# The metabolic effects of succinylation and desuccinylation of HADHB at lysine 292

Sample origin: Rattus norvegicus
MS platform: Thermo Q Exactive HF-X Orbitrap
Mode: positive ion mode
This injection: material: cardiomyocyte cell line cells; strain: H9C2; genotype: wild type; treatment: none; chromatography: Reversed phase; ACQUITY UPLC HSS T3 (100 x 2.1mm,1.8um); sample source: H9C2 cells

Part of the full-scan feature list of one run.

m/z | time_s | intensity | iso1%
138.0662 | 172 | 1.7e6 | -
613.8187 | 172 | 1.5e6 | -
758.7691 | 172 | 1.5e6 | -
417.7397 | 172 | 1.4e6 | -
78.8669 | 172 | 8.6e5 | -
206.9919 | 172 | 8.3e5 | -
120.9663 | 172 | 8.2e5 | -
379.3061 | 172 | 7.8e5 | -
297.1593 | 172 | 2.2e6 | 47
183.1014 | 172 | 2.1e6 | -
393.7241 | 172 | 1.9e6 | -
439.7398 | 172 | 1.7e6 | -
223.0948 | 172 | 1.2e6 | -
404.2311 | 172 | 9.9e5 | -
223.1539 | 172 | 9.3e5 | -
354.1451 | 173 | 3.5e6 | -
312.1641 | 173 | 2.7e6 | -
336.2253 | 173 | 2.6e6 | -
417.4907 | 173 | 1.6e6 | -
439.9879 | 173 | 1.3e6 | -
461.2258 | 173 | 9.5e5 | -
256.2639 | 173 | 9.5e5 | -
135.0807 | 173 | 7.7e5 | -
425.4818 | 174 | 4.7e6 | 48
425.7348 | 174 | 3.2e6 | -
415.2669 | 174 | 2.5e6 | -
777.7407 | 174 | 2.5e6 | 102
245.1368 | 174 | 2.2e6 | -
180.0657 | 174 | 2.1e6 | -
566.9725 | 174 | 1.8e6 | 100
728.8970 | 174 | 1.4e6 | -
138.0914 | 174 | 1.3e6 | -
179.0679 | 174 | 1.0e6 | -
202.0468 | 174 | 9.2e5 | -
83.0861 | 174 | 7.7e5 | -
245.0772 | 174 | 7.6e5 | -
386.2330 | 175 | 3.6e6 | 34
470.2992 | 175 | 1.8e6 | -
538.7796 | 175 | 1.2e6 | -
431.0270 | 175 | 3.1e6 | -
109.0226 | 175 | 2.9e6 | -
431.2284 | 175 | 2.9e6 | -
431.4260 | 175 | 2.4e6 | -
915.4544 | 175 | 1.1e6 | -
83.0634 | 175 | 1.1e6 | -
110.5224 | 176 | 4.0e6 | -
754.1583 | 176 | 3.7e6 | 58
753.9027 | 176 | 2.3e6 | 128
393.4728 | 176 | 2.1e6 | -
431.2232 | 176 | 2.0e6 | -
151.0051 | 176 | 1.7e6 | -
348.0710 | 176 | 7.6e5 | -
262.1112 | 177 | 8.6e6 | 15
84.0449 | 177 | 6.7e6 | -
271.0769 | 177 | 1.4e6 | -
105.0338 | 177 | 1.3e6 | -
322.7026 | 177 | 1.2e6 | -
435.4987 | 177 | 1.2e6 | -
379.2241 | 178 | 9.0e6 | 47
84.0812 | 178 | 8.4e6 | 8
549.6201 | 178 | 5.7e6 | -
549.7317 | 178 | 3.8e6 | -
705.7928 | 178 | 1.9e6 | -
153.0407 | 178 | 8.7e5 | -
80.0500 | 178 | 7.7e6 | -
549.1789 | 178 | 2.5e6 | -
285.1577 | 178 | 1.9e6 | 47
113.0964 | 178 | 1.5e6 | -
435.2505 | 178 | 1.3e6 | -
611.3204 | 178 | 1.1e6 | -
406.7473 | 178 | 1.0e6 | -
616.0697 | 178 | 8.3e5 | -
330.0090 | 178 | 8.0e5 | -
355.0703 | 178 | 7.4e5 | -
549.5095 | 179 | 8.9e6 | -
409.1839 | 179 | 8.0e6 | 21
420.9939 | 179 | 5.2e6 | 41
421.2443 | 179 | 4.8e6 | -
706.2242 | 179 | 4.7e6 | -
144.1751 | 179 | 3.0e6 | -
560.9909 | 179 | 2.3e6 | 97
475.9346 | 179 | 1.7e6 | -
931.4805 | 179 | 1.6e6 | -
549.8404 | 179 | 1.6e6 | -
823.5984 | 179 | 1.6e6 | -
714.0756 | 179 | 1.1e6 | -
421.7453 | 179 | 7.9e5 | -
706.0829 | 180 | 5.8e6 | -
705.9424 | 180 | 4.3e6 | -
618.4478 | 180 | 3.2e6 | -
404.5849 | 180 | 2.4e6 | 73
618.5744 | 180 | 2.3e6 | -
561.3195 | 180 | 2.1e6 | 69
774.3982 | 180 | 1.4e6 | -
82.5376 | 180 | 1.2e6 | -
931.8163 | 180 | 1.0e6 | -
419.2279 | 180 | 8.5e5 | -
549.2887 | 181 | 5.8e6 | -
617.6990 | 181 | 4.9e6 | -
706.3653 | 181 | 3.1e6 | -
706.5156 | 181 | 2.6e6 | -
606.3694 | 181 | 1.7e6 | 57
647.3514 | 181 | 1.6e6 | -
549.9587 | 181 | 1.3e6 | -
292.1312 | 181 | 1.2e6 | -
727.3577 | 181 | 1.1e6 | -
125.0599 | 181 | 9.1e5 | -
549.3991 | 182 | 8.0e6 | -
402.2180 | 182 | 2.2e6 | 60
594.8039 | 182 | 2.1e6 | -
213.1098 | 182 | 1.8e6 | -
549.8477 | 182 | 1.7e6 | -
435.7485 | 182 | 1.4e6 | -
453.2613 | 182 | 1.1e6 | -
522.2154 | 182 | 1.1e6 | -
824.0938 | 182 | 9.1e5 | -
341.8063 | 182 | 8.2e5 | -
135.1171 | 182 | 7.9e5 | -
255.1205 | 182 | 2.5e6 | -
493.2625 | 182 | 1.8e6 | 59
638.3237 | 182 | 1.3e6 | -
156.0483 | 182 | 9.9e5 | -
104.0306 | 182 | 7.5e5 | -
388.7341 | 183 | 1.7e6 | -
403.2345 | 183 | 1.3e6 | -
757.6599 | 183 | 1.1e6 | -
388.9855 | 183 | 8.5e5 | -
572.2922 | 184 | 3.3e6 | 26
493.7043 | 184 | 2.6e6 | 55
355.5122 | 184 | 1.8e6 | 46
149.1177 | 184 | 1.6e6 | -
710.6565 | 184 | 1.2e6 | -
188.1279 | 184 | 9.4e5 | -
986.3938 | 184 | 9.2e5 | -
684.2074 | 184 | 9.0e5 | -
171.0990 | 184 | 4.7e6 | -
355.6921 | 184 | 3.2e6 | 55
355.9442 | 184 | 2.4e6 | -
479.2676 | 184 | 2.2e6 | 35
473.9234 | 184 | 1.3e6 | 122
746.2176 | 184 | 1.2e6 | -
564.3228 | 184 | 1.1e6 | -
389.1256 | 184 | 9.7e5 | -
484.6974 | 184 | 9.6e5 | -
233.0954 | 184 | 8.7e5 | -
434.2312 | 184 | 8.6e5 | -
421.7509 | 185 | 9.3e6 | 48
434.0305 | 185 | 2.0e6 | -
464.7555 | 185 | 1.1e6 | -
126.0332 | 185 | 1.0e6 | -
354.7007 | 185 | 9.6e5 | -
387.7160 | 185 | 9.4e5 | -
297.6659 | 185 | 7.6e5 | -
219.1133 | 186 | 7.4e6 | -
376.5510 | 186 | 4.9e6 | 54
153.1278 | 186 | 2.1e6 | -
614.2894 | 186 | 1.6e6 | 86
285.6676 | 186 | 1.6e6 | -
341.4052 | 186 | 1.4e6 | -
146.9804 | 186 | 1.1e6 | -
160.0756 | 186 | 1.1e6 | -
154.1226 | 186 | 9.7e5 | -
182.0811 | 186 | 8.5e5 | -
274.0918 | 186 | 7.8e5 | -
89.0087 | 186 | 7.7e5 | -
202.0862 | 187 | 5.7e6 | 17
215.1262 | 187 | 4.8e6 | -
433.8308 | 187 | 1.7e6 | -
192.0769 | 187 | 1.1e6 | -
795.4056 | 187 | 1.1e6 | -
419.3160 | 187 | 9.2e5 | -
193.1435 | 187 | 8.2e5 | -
620.9345 | 188 | 1.2e6 | -
619.3235 | 188 | 1.1e6 | -
796.1648 | 188 | 9.2e5 | -
795.6592 | 188 | 2.3e6 | -
795.9122 | 188 | 1.7e6 | -
637.8307 | 188 | 1.2e6 | 95
502.2638 | 188 | 9.4e5 | -
400.2298 | 188 | 8.3e5 | -
99.5317 | 188 | 7.8e5 | -
498.8914 | 188 | 7.6e5 | -
453.2076 | 189 | 5.5e6 | 21
402.7396 | 189 | 4.2e6 | 34
402.9909 | 189 | 4.0e6 | -
327.7312 | 189 | 1.8e6 | 54
481.7686 | 189 | 1.1e6 | 77
714.3624 | 189 | 7.7e5 | -
305.1160 | 190 | 2.6e6 | -
370.6767 | 190 | 1.8e6 | -
438.7174 | 190 | 1.6e6 | -
561.9607 | 190 | 1.6e6 | 95
411.2349 | 190 | 1.2e6 | -
502.5115 | 190 | 1.0e6 | -
239.1260 | 190 | 9.6e5 | -
446.2613 | 190 | 8.2e5 | -
143.0815 | 190 | 8.1e5 | -
410.9843 | 190 | 1.1e6 | -
410.7324 | 190 | 9.6e5 | -
96.0449 | 190 | 9.4e5 | -
